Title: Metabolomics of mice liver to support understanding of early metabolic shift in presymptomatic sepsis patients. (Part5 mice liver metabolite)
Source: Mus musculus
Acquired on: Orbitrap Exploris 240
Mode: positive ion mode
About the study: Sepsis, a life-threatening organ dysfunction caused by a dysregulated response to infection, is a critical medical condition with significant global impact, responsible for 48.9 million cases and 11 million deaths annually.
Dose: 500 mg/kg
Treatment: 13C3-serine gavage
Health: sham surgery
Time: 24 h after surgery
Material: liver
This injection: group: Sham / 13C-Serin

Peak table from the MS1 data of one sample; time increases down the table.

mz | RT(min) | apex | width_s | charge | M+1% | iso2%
686.439 | 10.93 | 2.6e5 | 168 | - | - | -
620.404 | 10.93 | 2.0e5 | 5 | - | - | -
536.390 | 10.93 | 1.1e5 | 5 | - | - | -
551.345 | 10.94 | 8.7e5 | 6 | 2 | 72 | -
820.599 | 10.94 | 1.2e5 | 5 | - | - | -
580.417 | 10.94 | 9.9e4 | 9 | - | - | -
399.358 | 10.95 | 4.6e5 | 5 | 1 | 30 | -
694.496 | 10.95 | 2.1e5 | 21 | - | - | -
421.340 | 10.95 | 1.2e5 | 3 | - | - | -
70.065 | 10.95 | 9.2e4 | 14 | - | - | -
469.295 | 10.97 | 1.1e5 | 9 | - | - | -
584.438 | 10.98 | 2.3e5 | 7 | 1 | 37 | -
776.573 | 10.98 | 1.9e5 | 5 | 1 | 45 | -
397.304 | 10.98 | 1.1e5 | 3 | - | - | -
529.332 | 10.99 | 7.5e5 | 6 | 2 | 71 | -
732.546 | 11.00 | 3.7e5 | 5 | 1 | 39 | -
468.290 | 11.00 | 1.1e5 | 5 | - | - | -
540.411 | 11.01 | 2.7e5 | 6 | - | - | -
294.920 | 11.02 | 7.5e5 | 3 | - | - | -
503.822 | 11.02 | 7.3e5 | 3 | - | - | -
507.319 | 11.02 | 6.2e5 | 6 | 2 | 72 | -
471.796 | 11.02 | 4.3e5 | 7 | - | - | -
507.794 | 11.02 | 4.0e5 | 4 | - | - | -
470.812 | 11.02 | 3.4e5 | 5 | - | - | -
521.773 | 11.02 | 2.9e5 | 5 | - | - | -
483.816 | 11.02 | 2.5e5 | 3 | - | - | -
584.472 | 11.02 | 2.2e5 | 5 | - | - | -
492.364 | 11.02 | 1.2e5 | 5 | - | - | -
281.912 | 11.02 | 1.2e5 | 31 | - | - | -
331.889 | 11.02 | 1.1e5 | 8 | - | - | -
517.779 | 11.02 | 1.1e5 | 7 | - | - | -
253.214 | 11.03 | 8.1e5 | 5 | - | - | -
688.521 | 11.03 | 4.8e5 | 5 | 1 | 41 | -
255.232 | 11.03 | 3.8e5 | 7 | - | - | -
237.221 | 11.03 | 1.8e5 | 6 | - | - | -
664.429 | 11.03 | 1.0e5 | 4 | - | - | -
181.987 | 11.04 | 1.0e5 | 8 | - | - | -
242.248 | 11.04 | 9.3e4 | 3 | - | - | -
644.495 | 11.05 | 6.3e5 | 5 | 1 | 33 | -
952.579 | 11.05 | 2.1e5 | 5 | 1 | 68 | -
289.274 | 11.05 | 2.0e5 | 28 | - | - | -
470.350 | 11.05 | 1.2e5 | 4 | - | - | -
85.101 | 11.05 | 9.8e4 | 36 | - | - | -
485.306 | 11.06 | 3.6e5 | 7 | - | - | -
496.384 | 11.06 | 2.1e5 | 7 | - | - | -
522.355 | 11.07 | 9.5e5 | 5 | 1 | 32 | 8
716.516 | 11.07 | 1.3e5 | 4 | - | - | -
422.327 | 11.07 | 1.1e5 | 10 | - | - | -
286.274 | 11.07 | 1.0e5 | 9 | - | - | -
600.468 | 11.09 | 8.6e5 | 5 | 1 | 31 | -
496.340 | 11.09 | 4.3e5 | 5 | 1 | 26 | -
463.293 | 11.09 | 1.4e5 | 5 | 2 | 79 | -
908.552 | 11.10 | 3.4e5 | 5 | 1 | 67 | -
414.270 | 11.10 | 2.5e5 | 12 | - | - | -
708.457 | 11.10 | 1.2e5 | 3 | - | - | -
71.086 | 11.11 | 3.0e5 | 17 | - | - | -
672.490 | 11.11 | 1.8e5 | 6 | - | - | -
429.240 | 11.11 | 1.7e5 | 13 | - | - | -
452.358 | 11.11 | 1.1e5 | 11 | - | - | -
556.442 | 11.12 | 1.0e6 | 5 | 1 | 31 | -
312.362 | 11.12 | 1.6e5 | 9 | - | - | -
167.034 | 11.12 | 1.1e5 | 9 | - | - | -
358.368 | 11.13 | 1.7e5 | 5 | - | - | -
413.266 | 11.14 | 1.0e6 | 12 | - | - | -
864.526 | 11.14 | 4.1e5 | 6 | 1 | 50 | -
113.132 | 11.14 | 9.3e4 | 8 | - | - | -
678.338 | 11.15 | 4.5e5 | 107 | - | - | -
628.463 | 11.15 | 2.1e5 | 7 | 1 | 41 | -
200.128 | 11.15 | 9.2e4 | 40 | - | - | -
820.500 | 11.17 | 4.1e5 | 6 | 1 | 59 | -
503.822 | 11.18 | 8.0e5 | 3 | - | - | -
294.920 | 11.18 | 4.6e5 | 3 | - | - | -
471.796 | 11.18 | 4.0e5 | 4 | - | - | -
292.285 | 11.18 | 3.4e5 | 6 | - | - | -
507.793 | 11.18 | 3.2e5 | 4 | - | - | -
584.437 | 11.18 | 2.5e5 | 6 | 1 | 29 | -
297.241 | 11.18 | 2.0e5 | 5 | - | - | -
481.817 | 11.18 | 1.1e5 | 27 | - | - | -
453.467 | 11.18 | 9.7e4 | 30 | - | - | -
407.336 | 11.19 | 1.2e5 | 5 | - | - | -
675.261 | 11.19 | 1.1e5 | 5 | - | - | -
659.287 | 11.21 | 2.8e5 | 5 | - | - | -
637.305 | 11.21 | 2.6e5 | 6 | 1 | 41 | -
512.316 | 11.21 | 1.1e5 | 5 | - | - | -
513.322 | 11.21 | 9.8e4 | 29 | - | - | -
380.337 | 11.22 | 9.7e5 | 5 | 1 | 21 | -
363.311 | 11.22 | 6.1e5 | 5 | 1 | 21 | -
776.474 | 11.22 | 4.4e5 | 5 | 1 | 48 | -
319.284 | 11.23 | 9.7e5 | 5 | 1 | 21 | -
336.311 | 11.23 | 7.0e5 | 5 | 1 | 19 | -
521.773 | 11.24 | 1.1e5 | 12 | - | - | -
661.312 | 11.25 | 2.9e5 | 111 | - | - | -
535.335 | 11.25 | 1.0e5 | 51 | - | - | -
732.447 | 11.26 | 3.4e5 | 6 | 1 | 55 | -
557.348 | 11.27 | 1.2e5 | 87 | - | - | -
269.248 | 11.28 | 3.3e5 | 8 | - | - | -
115.039 | 11.28 | 1.3e5 | 47 | - | - | -
556.342 | 11.28 | 1.3e5 | 5 | - | - | -
309.240 | 11.28 | 1.0e5 | 6 | - | - | -
315.253 | 11.29 | 1.0e5 | 11 | - | - | -
